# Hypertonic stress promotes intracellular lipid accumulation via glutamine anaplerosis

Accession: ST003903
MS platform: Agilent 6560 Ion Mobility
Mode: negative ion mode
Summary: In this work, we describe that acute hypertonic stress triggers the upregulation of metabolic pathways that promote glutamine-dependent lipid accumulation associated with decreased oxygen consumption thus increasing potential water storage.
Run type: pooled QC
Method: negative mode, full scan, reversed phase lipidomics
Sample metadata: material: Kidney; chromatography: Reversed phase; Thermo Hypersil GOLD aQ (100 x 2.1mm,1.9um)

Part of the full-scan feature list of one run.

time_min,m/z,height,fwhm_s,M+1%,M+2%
18.23,303.003,1.3e4,31,-,-
18.23,837.050,1.3e4,451,-,-
18.23,879.054,1.2e4,450,-,-
18.23,1144.926,1.2e4,278,-,-
18.23,921.057,1.2e4,452,-,-
18.23,913.058,1.2e4,448,-,-
18.23,1127.075,9.1e3,355,-,-
18.23,1197.082,7.8e3,13,-,-
18.25,439.014,1.5e4,451,-,-
18.25,523.022,1.4e4,224,-,-
18.25,931.058,1.1e4,446,-,-
18.25,260.999,1.1e4,35,-,-
18.25,1423.960,9.7e3,25,86,-
18.25,1344.914,8.7e3,11,-,-
18.25,1163.076,8.5e3,66,-,-
18.27,944.940,2.4e4,136,-,-
18.27,867.054,1.3e4,452,-,-
18.27,967.060,1.1e4,453,-,-
18.27,1145.074,9.6e3,391,-,-
18.27,111.045,8.9e3,26,-,-
18.27,1151.076,8.4e3,279,-,-
18.28,629.032,1.6e4,446,-,-
18.28,543.026,1.5e4,446,-,-
18.28,715.040,1.5e4,450,-,-
18.28,244.985,1.4e4,27,-,-
18.28,621.033,1.4e4,450,-,-
18.28,245.002,1.3e4,24,-,-
18.28,915.056,1.2e4,440,-,-
18.28,1007.064,1.1e4,395,-,-
18.28,1003.062,1.1e4,401,-,-
18.28,1065.068,9.4e3,384,-,-
18.28,717.746,9.1e3,26,-,-
18.28,229.008,8.6e3,17,-,-
18.30,242.987,1.6e4,29,-,-
18.30,783.046,1.4e4,443,-,-
18.30,292.997,1.3e4,105,-,-
18.30,241.009,1.2e4,31,-,-
18.30,949.060,1.2e4,446,-,-
18.30,240.991,1.0e4,14,-,-
18.30,243.004,9.7e3,16,-,-
18.30,1089.068,9.6e3,390,-,-
18.30,1203.083,8.4e3,41,-,-
18.32,677.036,1.4e4,452,-,-
18.32,393.010,1.4e4,440,-,-
18.32,871.053,1.3e4,506,-,-
18.32,1101.071,1.0e4,386,-,-
18.32,1051.067,9.7e3,390,-,-
18.33,749.044,1.4e4,450,-,-
18.33,635.034,1.3e4,452,-,-
18.33,831.050,1.3e4,451,-,-
18.33,883.054,1.2e4,501,-,-
18.33,987.061,1.1e4,436,-,-
18.33,1157.078,8.9e3,378,-,-
18.33,207.005,8.4e3,8,-,-
18.35,601.030,1.7e4,448,-,-
18.35,481.018,1.6e4,302,-,-
18.35,304.997,1.5e4,70,-,-
18.35,491.019,1.4e4,317,-,-
18.35,255.003,1.2e4,26,-,-
18.35,1167.080,8.1e3,15,-,-
18.37,727.039,1.5e4,446,-,-
18.37,895.054,1.2e4,441,-,-
18.37,983.062,1.2e4,394,-,-
18.38,653.036,1.4e4,453,-,-
18.38,267.006,1.0e4,10,-,-
18.38,1033.064,1.0e4,396,-,-
18.38,1169.080,8.7e3,97,-,-
18.40,296.998,1.4e4,7,-,-
18.40,252.991,1.2e4,149,-,-
18.40,1294.916,1.2e4,171,-,-
18.40,1071.070,1.0e4,377,-,-
18.40,1165.077,8.4e3,299,-,-
18.42,1375.961,1.6e4,26,75,-
18.42,337.027,1.2e4,12,-,-
18.42,279.002,1.2e4,118,-,-
18.42,257.175,8.1e3,5,-,-
18.43,254.988,1.5e4,40,-,-
18.43,271.003,1.2e4,27,-,-
18.45,603.031,1.5e4,445,-,-
18.45,683.037,1.5e4,448,-,-
18.45,276.993,1.4e4,9,-,-
18.45,753.044,1.4e4,452,-,-
18.45,266.988,1.1e4,10,-,-
18.47,541.025,1.5e4,445,-,-
18.47,777.045,1.3e4,448,-,-
18.47,927.948,9.4e3,27,-,-
18.47,1079.069,9.3e3,382,-,-
18.48,923.057,1.2e4,442,-,-
18.48,1155.078,8.3e3,294,-,-
18.48,313.238,8.2e3,20,-,-
18.50,825.049,1.3e4,449,-,-
18.50,891.055,1.2e4,442,-,-
18.50,1029.064,1.0e4,397,-,-
18.50,1205.083,7.9e3,31,-,-
18.52,345.008,1.5e4,289,-,-
18.52,219.004,1.1e4,50,-,-
18.52,166.994,8.7e3,10,-,-
18.52,1189.080,7.8e3,178,-,-
18.53,411.013,1.5e4,294,-,-
18.53,266.999,1.2e4,25,-,-
18.53,965.061,1.1e4,446,-,-
18.53,260.995,1.0e4,4,-,-
18.53,199.000,8.4e3,22,-,-
18.55,611.031,1.7e4,444,-,-
18.55,427.015,1.6e4,314,-,-
18.55,241.005,1.3e4,29,-,-
18.55,1442.013,1.1e4,18,87,-
18.55,1085.071,1.0e4,386,-,-
18.55,207.004,8.5e3,14,-,-
18.56,735.043,1.4e4,449,-,-
18.56,273.008,1.3e4,27,-,-
18.56,1049.067,9.9e3,389,-,-
18.58,473.015,1.7e4,445,-,-
18.58,661.035,1.5e4,446,-,-
18.58,969.061,1.0e4,454,-,-
18.60,429.016,1.5e4,346,-,-
18.60,555.024,1.4e4,448,-,-
18.60,897.056,1.2e4,440,-,-
18.61,415.015,1.8e4,398,-,-
18.61,461.018,1.5e4,446,-,-
18.61,761.044,1.3e4,449,-,-
18.61,260.999,1.2e4,110,-,-
18.63,337.007,1.4e4,24,-,-
18.63,1077.068,9.7e3,393,-,-
18.63,178.994,8.3e3,32,-,-
18.65,218.988,1.2e4,65,-,-
18.65,357.190,8.5e3,40,-,-
18.66,369.005,1.9e4,95,-,-
18.66,271.018,8.8e3,11,-,-
18.66,299.149,8.0e3,17,-,-
18.68,304.997,1.6e4,12,-,-
18.68,811.048,1.4e4,449,-,-
18.68,305.020,1.3e4,12,-,-
18.68,951.059,1.2e4,439,-,-
18.68,971.059,1.1e4,439,-,-
18.68,973.060,1.1e4,435,-,-
18.68,1344.913,7.7e3,7,-,-
18.70,939.059,1.1e4,430,-,-
18.70,263.010,1.1e4,7,-,-
18.71,751.043,1.4e4,449,-,-
18.71,262.994,1.4e4,7,-,-
18.71,234.999,1.0e4,287,-,-
18.71,1195.079,8.2e3,55,-,-
18.73,387.201,9.6e3,117,-,-
18.75,242.990,1.8e4,28,-,-
18.75,719.041,1.5e4,451,-,-
18.75,567.025,1.4e4,452,-,-
18.75,707.039,1.4e4,450,-,-
18.75,791.046,1.3e4,454,-,-
18.75,257.139,8.8e3,29,-,-
18.76,321.007,1.6e4,447,-,-
18.76,463.017,1.5e4,447,-,-
18.76,573.028,1.4e4,448,-,-
18.78,513.022,1.5e4,447,-,-
18.78,329.005,1.5e4,283,-,-
18.78,875.053,1.3e4,442,-,-
18.80,401.010,2.0e4,240,-,-
18.80,218.997,1.0e4,7,-,-
18.81,351.007,2.2e4,445,-,-
18.81,245.002,1.3e4,16,-,-
18.81,273.009,1.3e4,9,-,-
18.81,961.061,1.2e4,446,-,-
18.81,255.005,1.1e4,4,-,-
18.81,238.995,1.1e4,23,-,-
18.81,1095.070,9.8e3,370,-,-
18.83,269.001,2.0e4,448,-,-
18.83,395.010,1.7e4,445,-,-
18.83,467.016,1.6e4,286,-,-
18.83,559.027,1.6e4,445,-,-
18.83,607.032,1.5e4,452,-,-
18.83,155.071,1.2e4,392,-,-
18.83,369.034,1.1e4,10,-,-
18.83,257.175,7.9e3,11,-,-
18.85,242.991,1.6e4,18,-,-
18.85,303.003,1.5e4,70,-,-
18.85,893.055,1.2e4,494,-,-
18.85,220.985,1.1e4,59,-,-
18.86,581.023,1.6e4,446,-,-
18.86,593.030,1.5e4,448,-,-
18.86,525.024,1.4e4,247,-,-
18.86,244.986,1.4e4,16,-,-
18.88,549.023,1.5e4,448,-,-
18.88,627.031,1.5e4,373,-,-
18.90,631.030,1.4e4,335,-,-
18.90,241.006,1.4e4,17,-,-
18.90,1057.067,1.0e4,391,-,-
18.91,451.017,1.6e4,217,-,-
18.91,475.019,1.5e4,447,-,-
18.91,313.237,8.3e3,6,-,-
18.93,299.000,1.7e4,165,-,-
18.93,223.002,1.0e4,8,-,-
18.93,1133.072,8.8e3,238,-,-
18.95,271.004,1.1e4,24,-,-
18.95,1031.063,1.0e4,392,-,-
18.95,178.994,8.9e3,8,-,-
18.95,111.045,8.1e3,28,-,-
18.96,409.010,1.5e4,388,-,-
18.96,327.003,1.5e4,178,-,-
18.96,202.994,8.0e3,11,-,-
18.98,405.015,2.3e4,444,-,-
